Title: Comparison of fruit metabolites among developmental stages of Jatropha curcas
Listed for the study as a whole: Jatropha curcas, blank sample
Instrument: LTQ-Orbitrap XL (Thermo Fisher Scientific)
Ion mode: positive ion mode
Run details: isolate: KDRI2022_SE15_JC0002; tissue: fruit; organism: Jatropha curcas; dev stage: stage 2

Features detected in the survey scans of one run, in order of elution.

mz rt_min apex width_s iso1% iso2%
281.137 19.75 4.1e5 7 47 -
658.387 19.75 1.9e5 9 25 -
325.139 19.75 1.5e5 9 - -
421.202 19.75 1.2e5 9 49 -
153.127 19.75 7.4e4 7 - -
625.063 19.75 6.8e4 11 41 -
1189.179 19.75 6.4e4 11 52 -
1129.119 19.78 2.9e5 7 46 -
977.109 19.78 1.9e5 20 39 18
654.129 19.84 1.8e5 9 28 -
507.113 19.84 6.9e4 9 - -
485.092 19.84 6.7e4 11 - -
452.197 19.87 1.6e5 7 42 -
877.218 19.87 7.8e4 7 42 -
296.034 19.90 2.6e5 10 - -
374.228 19.90 2.4e5 9 21 -
565.176 19.90 7.5e4 7 - -
330.554 19.90 7.2e4 8 - -
1129.303 19.93 1.2e5 7 - -
193.143 19.93 1.1e5 29 - -
185.044 19.93 9.4e4 12 - -
322.568 19.93 8.9e4 9 - -
315.065 19.93 8.7e4 10 - -
153.026 19.93 6.6e4 9 - -
359.229 19.96 3.3e5 9 14 -
1115.105 19.96 8.7e4 12 48 -
346.233 19.96 6.4e4 8 - -
255.008 19.96 6.3e4 10 - -
595.165 19.99 5.3e5 12 33 6
725.207 19.99 1.7e5 9 35 -
209.117 19.99 7.3e4 9 - -
304.165 19.99 6.2e4 9 - -
789.114 20.02 1.2e5 11 42 -
330.238 20.02 8.9e4 9 - -
806.140 20.02 8.7e4 9 26 -
771.103 20.02 6.8e4 13 47 -
622.176 20.05 5.5e5 11 33 5
1152.137 20.05 5.1e5 13 52 18
332.218 20.05 2.2e5 9 - -
587.138 20.05 2.0e5 16 27 -
675.113 20.05 1.5e5 9 25 -
1209.292 20.05 1.4e5 7 - -
627.131 20.05 8.3e4 9 - -
342.565 20.05 7.6e4 9 39 -
153.018 20.05 7.2e4 7 - -
279.170 20.05 7.0e4 9 - -
649.103 20.08 9.2e4 11 - -
867.212 20.08 7.4e4 13 65 -
627.155 20.11 2.1e5 8 28 -
291.086 20.11 1.2e5 9 - -
482.259 20.14 8.1e4 9 - -
147.044 20.17 1.1e5 10 - -
335.133 20.20 3.5e5 9 - -
370.170 20.20 2.5e5 9 - -
177.112 20.20 2.0e5 9 - -
353.144 20.20 1.7e5 8 11 -
993.081 20.20 7.6e4 19 39 -
546.053 20.20 6.5e4 22 53 -
373.244 20.23 8.4e4 9 - -
633.071 20.23 8.2e4 15 38 -
819.088 20.23 6.7e4 22 37 -
316.223 20.27 1.5e5 9 16 -
969.083 20.30 3.4e5 13 44 12
476.306 20.30 8.9e4 8 - -
1156.131 20.30 8.7e4 11 54 32
302.207 20.33 3.3e5 9 15 -
834.099 20.36 3.5e5 20 35 11
434.201 20.36 2.8e5 9 19 -
235.185 20.36 8.1e4 22 - -
997.078 20.36 7.1e4 16 43 -
235.175 20.36 6.8e4 53 - -
975.094 20.39 3.5e5 13 41 15
1127.105 20.39 3.2e5 11 49 22
632.042 20.39 6.9e4 11 54 -
1149.087 20.42 9.7e4 13 49 -
603.542 20.42 9.5e4 11 42 -
1109.094 20.42 9.2e4 11 51 22
624.056 20.42 8.1e4 13 63 -
279.170 20.42 7.9e4 7 - -
339.107 20.45 3.1e5 11 17 -
746.393 20.45 1.7e5 7 38 -
359.229 20.45 9.5e4 7 - -
319.152 20.48 2.2e5 7 40 -
478.224 20.48 1.2e5 7 49 -
389.217 20.48 8.4e4 9 - -
263.149 20.51 3.0e5 7 13 -
295.102 20.51 2.7e5 8 - -
257.138 20.51 2.2e5 8 20 -
419.149 20.51 1.9e5 8 21 -
417.173 20.51 1.6e5 8 22 -
217.072 20.51 1.4e5 10 - -
360.213 20.51 1.3e5 8 - -
346.233 20.51 1.2e5 8 - -
395.191 20.51 1.1e5 8 - -
449.096 20.54 2.9e5 12 25 -
449.121 20.54 2.6e5 10 19 -
225.059 20.54 7.2e4 10 - -
449.077 20.54 6.5e4 11 - -
332.218 20.56 3.3e5 8 13 -
374.228 20.56 2.4e5 10 20 -
264.544 20.56 1.3e5 13 23 -
471.089 20.56 1.2e5 11 24 -
1345.309 20.56 1.1e5 6 86 -
921.166 20.56 1.0e5 8 55 -
329.064 20.56 1.0e5 10 - -
1265.174 20.56 8.7e4 10 59 -
897.209 20.56 8.1e4 8 44 -
449.091 20.59 2.2e5 10 33 -
590.114 20.59 1.5e5 10 34 -
449.126 20.59 1.5e5 13 22 -
468.081 20.61 1.1e5 10 52 -
346.163 20.61 9.7e4 6 41 -
353.663 20.61 6.7e4 8 59 -
893.213 20.61 6.4e4 10 52 -
831.088 20.64 1.4e5 24 - -
1127.082 20.64 6.6e4 13 44 -
482.259 20.67 1.1e5 9 - -
502.323 20.67 9.3e4 9 - -
959.101 20.67 8.2e4 15 67 -
1018.136 20.67 6.8e4 13 50 -
1118.722 20.67 6.8e4 82 - -
469.174 20.70 1.4e5 9 - -
397.168 20.70 1.3e5 7 58 -
243.134 20.70 6.6e4 7 - -
579.149 20.76 2.8e5 9 30 -
541.281 20.76 1.7e5 32 - -
225.112 20.76 6.5e4 11 - -
674.235 20.76 6.4e4 12 - -
434.202 20.79 1.6e5 9 25 -
849.760 20.79 1.5e5 9 150 -
438.085 20.79 1.1e5 7 - -
481.229 20.79 9.3e4 9 36 -
1274.136 20.79 8.3e4 9 152 -
619.092 20.82 1.9e5 9 22 -
941.089 20.82 1.1e5 12 47 -
326.181 20.82 1.1e5 7 - -
316.223 20.85 2.8e5 8 18 -
283.081 20.85 1.1e5 7 - -
644.053 20.85 8.1e4 15 82 -
520.332 20.85 7.8e4 9 - -
334.222 20.85 7.1e4 14 - -
1189.082 20.87 9.7e4 13 43 24
491.118 20.90 6.0e5 10 24 -
508.144 20.90 1.1e5 8 16 -
1015.089 20.90 1.0e5 13 45 -
897.208 20.93 3.4e5 8 43 15
381.184 20.93 2.4e5 8 36 -
279.170 20.93 2.3e5 16 - -
921.166 20.93 6.2e4 8 52 -
339.107 20.95 8.8e4 9 - -
1237.215 20.95 7.7e4 8 78 28
1089.069 20.95 6.4e4 16 - -
801.080 20.98 3.2e5 10 39 12
789.114 20.98 3.1e5 8 37 13
197.081 20.98 1.7e5 10 - -
373.113 20.98 1.6e5 8 16 -
217.072 20.98 1.4e5 10 - -
295.102 20.98 1.2e5 13 - -
419.149 20.98 1.1e5 10 19 -
355.102 20.98 1.1e5 10 - -
263.149 20.98 1.1e5 10 - -
417.173 20.98 1.0e5 6 - -
390.139 20.98 6.8e4 11 - -
1417.185 21.01 2.5e5 11 72 31
771.103 21.01 2.1e5 8 28 -
645.072 21.01 2.0e5 20 32 -
806.140 21.01 1.8e5 10 32 -
1380.294 21.01 6.8e4 8 78 -
383.206 21.01 6.3e4 8 - -
481.097 21.03 2.3e5 8 23 -
332.152 21.03 2.1e5 8 - -
265.143 21.03 8.8e4 10 - -
360.212 21.06 3.6e5 8 14 -
412.174 21.06 8.3e4 7 - -
363.164 21.06 6.6e4 8 - -
1342.148 21.09 1.0e5 8 53 23
235.174 21.09 6.7e4 40 - -
1155.100 21.12 2.9e5 10 59 21
135.117 21.12 8.6e4 10 - -
815.093 21.12 7.5e4 17 43 -
799.036 21.12 7.3e4 12 - -
397.168 21.14 4.0e5 9 42 -
291.216 21.14 9.1e4 9 - -
799.025 21.14 8.8e4 12 - -
881.708 21.14 6.6e4 7 - -
482.259 21.17 3.2e5 10 22 -
465.232 21.17 3.1e5 8 24 -
153.127 21.17 2.7e5 10 8 -
333.190 21.17 1.5e5 10 15 -
451.159 21.17 1.2e5 8 27 -
311.148 21.17 8.6e4 9 - -
329.159 21.17 6.5e4 9 - -
988.115 21.20 4.3e5 37 - -
797.082 21.20 2.1e5 8 33 -
545.045 21.20 1.5e5 37 - -
992.068 21.20 9.4e4 39 - -
1294.954 21.20 8.1e4 32 40 -
209.117 21.23 7.9e4 12 - -
863.304 21.23 6.8e4 34 - -
806.140 21.28 4.7e5 10 40 12
